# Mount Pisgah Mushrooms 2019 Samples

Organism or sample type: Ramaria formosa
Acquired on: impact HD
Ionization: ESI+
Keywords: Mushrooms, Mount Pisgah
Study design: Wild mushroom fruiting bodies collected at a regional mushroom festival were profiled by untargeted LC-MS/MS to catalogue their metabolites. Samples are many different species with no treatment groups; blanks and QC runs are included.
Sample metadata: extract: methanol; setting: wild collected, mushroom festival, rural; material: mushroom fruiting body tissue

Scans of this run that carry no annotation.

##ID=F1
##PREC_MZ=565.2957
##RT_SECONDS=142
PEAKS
86.068	58
120.057	12
132.079	24
136.051	6
137.000	18
139.052	9
146.095	18
161.072	5
162.055	7
169.077	5
171.082	6
187.124	6
194.063	24
197.110	31
201.107	6
207.047	10
211.117	8
213.106	8
215.122	5
216.106	8
217.102	5
225.061	8
239.078	17
243.073	7
243.119	40
243.156	28
245.171	100
246.083	5
246.174	19
247.149	15
257.089	24
275.099	5
293.138	9
321.132	5
343.090	23
362.128	5
END

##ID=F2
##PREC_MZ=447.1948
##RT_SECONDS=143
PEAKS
72.050	4
86.068	5
128.047	3
137.000	100
138.004	6
146.143	3
155.095	2
167.014	40
168.017	2
194.063	80
195.067	7
208.080	13
211.092	5
224.021	3
224.076	78
225.079	10
225.106	4
238.093	6
263.126	2
265.141	22
266.145	4
267.122	3
282.168	93
283.172	12
308.148	2
312.144	3
312.180	8
341.144	5
356.068	3
366.197	4
370.669	3
378.195	3
379.186	6
388.097	8
444.175	3
447.194	23
END

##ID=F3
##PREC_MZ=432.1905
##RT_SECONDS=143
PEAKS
72.050	4
86.068	8
116.045	3
129.078	4
129.115	4
137.000	73
138.004	6
144.043	3
147.053	3
151.019	3
152.998	6
157.112	5
158.097	3
162.055	4
185.109	3
185.147	8
187.089	4
194.063	100
195.067	12
208.081	24
210.059	41
211.062	3
211.089	3
215.122	5
218.098	3
265.142	16
275.045	4
281.137	14
282.169	46
283.171	6
296.184	6
298.165	7
301.023	4
308.150	5
364.178	3
430.157	4
END

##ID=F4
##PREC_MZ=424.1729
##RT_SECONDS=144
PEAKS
70.035	7
86.068	11
116.045	9
120.056	11
136.052	8
137.000	100
138.003	11
149.053	9
155.096	8
156.055	6
162.057	6
172.125	5
182.062	6
183.131	5
194.063	70
195.065	11
208.080	8
213.106	30
215.120	5
233.115	7
261.113	6
263.122	6
264.108	13
269.196	6
275.093	7
293.103	6
305.190	10
312.142	10
341.140	16
362.144	5
389.163	14
401.169	9
407.173	6
415.167	8
422.221	5
424.174	30
END

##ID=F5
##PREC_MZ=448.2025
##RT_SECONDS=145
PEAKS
72.049	3
86.068	5
112.087	3
120.056	2
128.046	4
129.114	3
132.078	3
137.000	39
138.004	3
146.144	4
167.014	94
168.016	8
194.063	64
195.066	9
208.080	15
209.052	2
209.083	3
211.091	3
216.105	2
224.021	6
224.076	100
225.079	11
230.123	4
238.092	6
253.103	3
265.141	26
266.145	4
267.120	4
282.169	80
283.172	14
295.153	2
312.180	6
320.160	3
366.195	4
378.198	3
448.202	56
END

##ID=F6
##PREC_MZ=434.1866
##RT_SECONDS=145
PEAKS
72.050	3
86.068	5
112.086	4
116.046	3
120.056	3
129.115	2
137.000	79
138.003	7
144.043	3
151.018	9
152.997	4
157.112	4
162.055	3
179.060	3
182.026	5
194.063	100
195.066	11
208.079	23
209.080	4
210.059	14
211.090	2
219.084	3
224.075	2
227.087	3
261.102	4
265.141	11
275.042	7
281.136	16
282.169	14
283.172	3
293.127	3
296.184	3
298.164	6
304.128	5
432.209	7
434.186	31
END

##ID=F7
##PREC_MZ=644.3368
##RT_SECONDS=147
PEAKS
102.028	3
114.030	3
139.053	11
171.082	6
172.088	5
179.052	3
181.068	2
186.104	3
189.115	2
207.048	14
208.051	2
214.101	2
225.060	7
226.065	4
239.076	34
240.080	7
243.078	14
244.078	9
257.088	42
258.091	9
271.164	4
275.100	12
276.104	2
280.118	2
288.191	2
321.107	2
327.133	5
329.133	2
343.090	5
357.132	9
358.134	2
368.185	2
385.212	3
402.239	5
456.205	2
644.337	100
END

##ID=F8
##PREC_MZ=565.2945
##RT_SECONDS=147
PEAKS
86.068	49
87.071	2
116.045	2
120.056	1
132.078	15
136.053	1
137.000	3
139.053	4
144.044	2
146.095	8
171.084	3
179.052	3
193.104	2
194.063	8
197.111	7
199.162	8
201.105	2
203.122	5
207.048	6
211.116	4
225.060	2
225.106	2
239.076	11
240.083	2
243.072	3
243.120	11
245.171	100
246.175	16
247.177	2
257.088	11
258.093	2
274.161	2
275.100	3
327.158	2
343.093	4
417.182	2
END

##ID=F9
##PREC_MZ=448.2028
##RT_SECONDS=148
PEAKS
72.050	1
86.068	1
112.087	3
128.046	2
129.115	2
137.000	15
138.004	1
146.143	3
167.014	87
168.017	8
194.063	17
195.066	2
195.989	1
208.080	15
209.052	2
209.084	2
211.091	1
224.022	5
224.076	100
225.079	14
226.081	2
238.093	2
265.142	17
266.144	3
282.169	61
283.172	11
284.174	1
295.153	2
312.182	3
448.203	34
END

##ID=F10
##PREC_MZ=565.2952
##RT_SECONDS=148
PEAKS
86.068	47
87.071	3
110.044	1
116.046	1
129.079	1
132.078	13
133.081	1
137.001	3
139.052	1
146.095	4
171.088	1
179.051	1
194.064	5
197.111	10
198.112	1
199.162	8
201.106	1
203.121	2
207.048	2
211.116	1
213.104	1
225.107	2
227.159	1
239.076	4
243.119	12
244.122	1
244.146	1
245.171	100
246.174	15
247.176	2
257.088	5
263.123	1
275.099	1
313.151	1
343.090	2
417.183	1
END

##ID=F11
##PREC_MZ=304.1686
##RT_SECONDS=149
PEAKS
72.014	7
72.050	17
86.068	62
95.057	5
98.032	5
117.046	5
118.025	36
118.061	5
130.041	19
131.058	16
132.057	47
132.078	11
137.000	6
137.036	6
139.052	21
142.042	8
143.096	20
144.058	33
146.038	24
146.095	91
155.095	9
157.113	8
159.071	100
160.073	10
165.035	5
170.040	20
173.109	28
183.094	8
188.052	65
189.055	7
189.105	7
203.122	8
205.078	7
233.135	14
244.139	11
287.127	5
END

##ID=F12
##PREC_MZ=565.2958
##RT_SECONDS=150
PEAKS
86.068	41
87.071	3
132.078	9
137.001	2
139.053	1
194.063	3
197.110	3
199.163	7
211.118	1
227.161	1
228.144	1
239.077	2
243.119	3
245.171	100
246.175	14
247.178	1
257.088	2
343.090	2
END

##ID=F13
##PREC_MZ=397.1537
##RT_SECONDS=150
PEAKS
86.068	2
108.018	5
111.019	2
120.056	2
135.058	2
149.997	2
161.040	5
163.055	3
189.036	9
191.051	3
206.064	4
214.033	2
214.105	3
216.050	3
217.033	8
226.106	2
234.061	5
242.103	8
243.106	2
252.088	3
254.103	3
260.078	13
270.100	30
271.103	5
280.085	3
288.111	3
298.096	100
299.100	17
300.105	3
316.108	26
317.110	5
326.092	2
344.103	18
345.106	3
362.116	11
397.155	3
END

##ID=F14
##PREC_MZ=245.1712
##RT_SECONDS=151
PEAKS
81.040	1
86.068	100
87.071	5
91.026	2
93.040	1
95.021	2
95.058	3
105.043	2
109.039	5
119.059	1
121.076	1
123.057	2
132.079	5
137.037	8
139.052	5
140.084	7
155.048	2
157.055	2
158.097	11
159.100	2
169.056	1
226.139	9
227.141	1
END

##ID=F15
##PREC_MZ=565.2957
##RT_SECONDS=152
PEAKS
86.068	47
87.071	3
132.078	11
133.080	2
137.001	1
139.052	2
147.094	2
165.107	2
171.082	1
193.104	2
194.063	2
197.110	1
199.163	7
207.049	3
211.115	6
213.107	1
225.061	1
225.106	1
227.159	1
228.144	2
239.076	5
240.081	1
243.072	2
243.118	1
243.157	2
244.150	5
245.171	100
246.174	16
247.143	2
247.179	2
257.088	8
275.102	2
343.091	5
END

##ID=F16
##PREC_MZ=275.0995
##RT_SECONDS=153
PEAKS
68.966	1
79.024	2
81.040	4
83.056	2
91.027	3
93.042	4
95.022	5
97.037	1
100.996	3
105.043	2
109.039	12
110.043	1
114.030	2
119.024	4
120.056	2
121.040	2
123.056	2
137.037	54
138.039	3
139.052	100
140.056	7
147.021	4
151.054	8
153.069	1
155.049	15
157.065	2
165.034	32
165.071	2
166.038	3
169.066	2
171.081	10
172.085	1
179.051	13
183.047	5
193.068	2
207.047	11
END

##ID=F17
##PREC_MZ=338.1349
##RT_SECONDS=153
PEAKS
100.997	3
109.039	3
120.056	7
137.037	26
139.052	100
140.056	8
151.054	13
153.070	3
155.049	9
157.065	5
165.034	28
166.039	2
169.066	6
171.082	26
172.084	3
179.051	35
180.054	3
181.066	4
183.047	7
193.068	17
197.063	6
207.048	60
208.051	5
213.027	3
215.075	3
221.065	14
225.060	11
231.039	4
237.028	2
239.076	40
240.081	3
243.072	4
249.054	3
255.040	4
257.088	14
273.051	4
END

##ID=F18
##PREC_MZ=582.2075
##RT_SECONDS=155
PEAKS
86.068	1
112.087	2
120.056	2
129.115	1
136.053	2
137.000	6
146.143	2
155.096	3
161.076	1
172.125	3
190.036	2
194.063	14
195.067	2
197.111	1
208.080	8
213.107	3
225.107	2
265.142	13
266.145	3
273.027	3
275.148	2
282.169	91
283.172	17
284.174	2
301.023	100
302.026	17
303.030	2
308.149	5
313.153	2
343.091	1
358.084	15
359.089	4
542.247	3
580.196	2
580.278	1
582.207	27
END

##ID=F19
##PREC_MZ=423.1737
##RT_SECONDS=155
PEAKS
86.068	13
102.011	10
103.011	11
110.045	11
120.056	23
126.031	19
127.015	13
129.078	11
131.040	10
132.024	15
136.052	29
137.000	61
142.064	10
149.052	100
175.035	9
180.047	32
184.078	10
194.063	27
198.057	9
208.079	12
213.106	37
231.099	9
235.086	18
244.106	13
253.094	11
261.113	13
293.104	51
297.121	13
340.122	12
358.132	44
361.142	25
362.146	10
376.143	35
405.161	32
420.217	24
421.221	14
END

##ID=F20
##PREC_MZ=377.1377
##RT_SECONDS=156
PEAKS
84.051	1
86.067	3
99.017	1
110.043	1
120.056	6
127.061	1
137.000	4
140.048	2
141.080	2
146.095	1
159.071	1
164.086	2
169.078	2
172.067	17
173.070	2
182.099	1
186.102	2
190.080	1
198.049	4
200.064	6
200.110	5
216.061	9
217.063	1
235.093	1
243.073	100
244.075	13
316.119	1
323.187	2
359.126	4
360.139	1
375.123	1
377.138	33
END

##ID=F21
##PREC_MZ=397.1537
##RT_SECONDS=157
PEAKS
80.020	3
82.036	100
83.040	6
84.015	3
120.056	7
128.047	4
130.026	9
136.052	4
137.000	3
149.997	3
173.040	5
191.052	5
206.064	7
216.050	6
217.063	3
234.061	44
235.063	7
242.103	4
246.062	11
252.073	14
260.116	4
264.072	5
270.098	8
288.111	12
290.090	6
297.113	3
298.096	11
315.123	43
316.124	9
333.135	68
334.137	11
351.146	93
352.149	15
361.130	4
379.142	4
397.152	33
END

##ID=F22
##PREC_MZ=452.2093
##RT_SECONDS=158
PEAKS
136.038	1
172.042	1
276.133	2
282.123	2
300.134	17
301.137	3
318.146	100
319.149	17
320.158	5
END

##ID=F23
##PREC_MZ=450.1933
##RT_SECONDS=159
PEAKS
137.000	1
172.042	1
282.122	2
300.134	18
301.138	4
318.146	100
319.149	20
320.155	3
END

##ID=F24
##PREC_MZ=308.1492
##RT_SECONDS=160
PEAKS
113.045	20
114.048	1
137.000	53
138.004	3
155.096	100
156.099	8
172.124	37
173.127	3
308.150	1
END

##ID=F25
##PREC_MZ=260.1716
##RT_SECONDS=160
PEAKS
71.055	2
84.051	2
85.000	100
86.003	5
99.016	2
104.080	2
117.064	2
124.976	1
129.052	2
131.062	1
133.076	1
137.000	1
144.080	6
149.073	1
165.070	1
201.094	12
202.097	1
260.172	9
END

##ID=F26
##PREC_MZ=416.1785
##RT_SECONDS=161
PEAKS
70.034	4
72.050	21
84.051	4
86.068	9
110.044	4
116.045	6
120.056	4
129.078	5
137.000	95
138.004	8
143.095	5
155.096	11
158.096	4
171.130	8
172.126	4
173.107	4
194.063	100
195.066	12
199.126	4
201.106	14
208.080	8
216.106	4
221.063	4
241.093	5
242.031	5
253.093	5
265.141	5
271.011	4
271.058	17
282.169	11
283.105	7
299.090	5
308.148	4
313.071	4
345.099	8
376.036	8
END

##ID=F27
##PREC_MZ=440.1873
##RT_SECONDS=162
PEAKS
70.034	4
72.050	3
86.068	8
116.046	7
120.056	3
129.078	3
136.053	3
137.000	100
138.004	8
164.086	10
186.105	3
194.063	93
195.066	13
201.106	14
208.080	11
212.111	4
213.107	16
214.105	5
215.124	5
219.048	3
229.102	6
229.139	20
230.124	11
244.082	6
266.150	4
357.172	42
358.177	9
363.662	6
372.174	6
372.677	4
387.183	6
405.197	9
406.198	3
437.231	32
438.234	13
440.188	30
END

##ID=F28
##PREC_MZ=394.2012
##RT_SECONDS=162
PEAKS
70.034	2
84.015	1
84.051	1
86.068	3
99.053	1
109.075	1
110.046	2
120.056	6
124.088	2
127.089	2
129.079	1
130.026	3
136.039	20
137.001	2
137.041	1
141.077	1
148.021	1
152.087	1
159.092	1
165.081	1
169.114	10
188.052	2
189.068	1
229.138	1
233.116	6
234.121	1
244.142	2
249.145	2
262.153	100
263.156	14
264.156	1
267.107	1
286.132	1
314.129	3
394.202	5
END

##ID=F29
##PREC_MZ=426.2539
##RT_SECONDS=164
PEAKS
72.050	13
84.053	5
86.068	12
104.081	10
110.046	5
116.045	6
120.056	15
129.079	6
136.052	5
137.000	40
138.003	5
144.043	9
157.111	5
184.055	37
187.125	6
194.064	15
197.064	5
208.081	7
215.123	13
219.060	6
262.094	6
292.106	10
302.129	5
319.155	6
320.142	7
326.130	9
338.151	39
339.153	8
344.139	5
355.178	11
372.136	6
407.211	5
409.228	100
410.229	25
411.231	6
426.255	11
END

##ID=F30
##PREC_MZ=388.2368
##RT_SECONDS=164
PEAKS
72.051	15
84.015	16
84.051	7
86.068	100
102.029	13
102.063	8
110.044	8
116.045	12
120.056	9
128.047	7
128.083	10
129.079	18
136.053	10
137.000	20
141.079	8
143.095	13
144.043	49
144.079	8
146.097	8
157.113	7
158.097	7
159.072	12
162.055	73
163.057	9
170.041	8
171.094	8
183.074	16
188.052	10
194.063	14
197.110	19
199.163	47
203.123	8
213.027	10
215.124	7
231.039	16
275.148	15
END

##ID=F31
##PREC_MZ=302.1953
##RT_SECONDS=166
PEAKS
84.051	3
86.032	4
86.067	40
93.043	4
95.058	4
102.064	3
105.043	6
107.059	5
109.076	4
126.067	5
128.046	3
129.078	3
132.078	15
135.057	3
136.089	4
137.001	14
142.100	27
143.095	20
145.077	3
161.040	3
164.087	4
171.093	4
179.050	3
184.150	4
186.057	6
189.036	3
189.105	10
192.155	3
220.153	9
238.165	100
239.169	13
240.145	5
242.161	3
256.177	96
257.180	11
300.167	3
END

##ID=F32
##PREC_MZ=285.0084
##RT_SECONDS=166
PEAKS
65.008	6
79.024	1
80.020	3
92.021	68
93.023	3
93.042	1
95.057	1
105.043	2
107.059	2
108.018	100
109.021	7
110.035	6
117.044	1
119.061	2
120.031	3
121.077	1
123.056	2
129.993	11
131.990	2
133.040	1
133.078	1
145.078	3
147.058	2
149.074	1
151.054	2
153.068	1
155.990	93
156.992	4
157.989	2
163.055	2
167.051	2
179.052	2
184.055	2
185.076	1
210.052	2
219.026	1
END

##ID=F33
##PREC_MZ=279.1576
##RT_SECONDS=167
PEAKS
86.068	64
87.070	2
91.025	2
93.043	2
103.028	7
105.044	1
107.022	1
119.060	1
120.056	100
121.059	8
131.025	4
131.061	2
137.002	1
143.063	1
149.038	3
155.049	1
159.059	2
161.040	1
161.075	1
166.066	13
171.060	1
173.062	1
187.058	2
217.088	1
END

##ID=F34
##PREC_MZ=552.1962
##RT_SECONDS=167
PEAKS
112.087	2
129.115	1
137.000	22
138.005	2
147.037	2
193.079	2
194.063	87
195.067	11
208.080	8
209.083	1
213.107	2
220.117	3
253.094	1
264.157	1
265.142	2
271.011	49
272.014	7
278.087	1
295.114	6
310.164	1
328.072	95
329.075	19
330.078	3
342.089	11
343.092	2
345.099	1
357.109	1
399.149	10
400.152	2
407.172	2
416.176	21
417.179	5
425.182	2
534.186	3
535.175	3
552.196	100
END

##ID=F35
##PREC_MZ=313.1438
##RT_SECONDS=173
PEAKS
91.026	4
93.043	3
95.058	17
103.028	8
105.043	3
117.045	3
119.024	4
120.056	100
121.059	6
131.062	20
133.078	4
141.047	5
143.063	5
145.042	5
151.018	4
156.993	3
158.096	3
159.060	37
160.063	3
161.075	11
169.045	6
171.060	5
176.999	4
177.071	8
179.014	3
187.057	43
188.059	3
189.072	7
199.058	3
205.069	20
215.054	47
216.057	4
233.065	21
243.050	7
261.062	5
297.085	5
END

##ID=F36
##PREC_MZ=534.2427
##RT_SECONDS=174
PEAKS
86.068	4
120.056	5
129.080	3
137.000	25
138.003	2
143.095	2
146.095	5
183.130	2
194.063	100
195.067	14
201.106	2
208.081	5
211.127	3
213.106	11
215.126	2
230.124	2
233.147	2
253.092	2
279.074	2
293.135	2
295.142	2
297.085	9
298.087	2
310.116	2
310.154	4
338.152	2
381.195	10
398.222	8
399.225	2
409.228	13
410.230	2
490.289	2
517.215	3
531.290	2
532.232	3
534.243	57
END

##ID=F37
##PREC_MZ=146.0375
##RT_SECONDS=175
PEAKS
65.007	3
89.011	4
90.018	4
91.026	100
92.030	8
117.032	63
118.040	69
119.043	8
128.027	2
146.038	1
END

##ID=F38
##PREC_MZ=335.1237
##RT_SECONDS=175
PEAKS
93.042	16
105.044	18
119.060	20
120.056	62
123.056	17
132.058	28
133.040	13
136.039	14
137.037	18
137.072	27
139.052	35
147.059	13
151.054	41
153.070	88
155.097	15
159.060	14
161.039	24
165.034	14
165.070	41
169.065	16
171.082	14
179.051	91
185.098	19
188.059	13
192.083	32
193.067	53
207.048	15
211.080	28
221.065	100
222.067	14
234.068	16
235.081	67
253.093	48
272.152	18
290.164	22
319.192	14
END

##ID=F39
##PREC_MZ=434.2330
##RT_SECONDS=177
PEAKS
72.998	10
104.081	11
137.000	14
137.073	6
146.095	5
165.070	5
167.086	7
173.025	11
183.046	5
186.094	5
188.052	10
189.072	6
193.068	11
194.064	5
197.063	6
201.106	7
202.069	5
207.085	7
225.095	6
232.103	23
235.081	29
236.084	5
253.129	15
255.108	30
260.137	7
267.110	52
268.113	8
279.112	5
285.120	5
297.122	43
298.126	8
311.137	10
329.152	7
339.134	8
358.130	5
434.233	100
END

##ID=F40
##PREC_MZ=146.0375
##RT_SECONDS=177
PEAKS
52.932	3
65.007	5
89.009	7
90.020	5
91.026	100
92.031	8
115.029	7
116.039	3
117.032	66
118.040	56
119.045	7
123.990	3
127.030	3
128.028	14
130.057	4
144.037	3
END
